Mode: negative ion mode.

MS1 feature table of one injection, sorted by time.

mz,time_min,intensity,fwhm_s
103.921,19.26,2.4e1,14
158.944,19.26,3.0e0,6
215.866,19.27,4.1e0,4
136.904,19.27,3.0e0,4
128.926,19.28,6.6e0,5
625.626,19.29,2.0e0,5
206.976,19.30,1.9e1,6
181.905,19.30,3.0e0,5
134.883,19.31,2.0e0,4
100.934,19.33,5.6e0,2
128.930,19.33,3.0e0,4
210.934,19.34,5.1e0,3
323.905,19.34,4.1e0,4
118.995,19.35,1.3e1,7
130.893,19.35,2.0e0,4
156.896,19.36,1.1e1,10
353.839,19.36,4.1e0,3
165.906,19.36,3.0e0,4
195.900,19.37,3.0e0,4
178.977,19.37,1.0e1,8
206.911,19.38,4.1e0,3
104.927,19.38,4.1e0,9
134.871,19.38,3.0e0,4
105.936,19.39,4.1e0,6
144.904,19.40,4.1e0,6
158.897,19.40,3.3e0,3
162.985,19.41,1.7e1,4
162.894,19.41,1.2e1,6
303.801,19.41,3.0e0,4
499.709,19.41,3.0e0,5
145.933,19.42,1.3e1,4
453.773,19.42,3.0e0,3
246.950,19.42,2.0e0,3
115.916,19.43,4.9e0,4
159.893,19.46,9.1e0,4
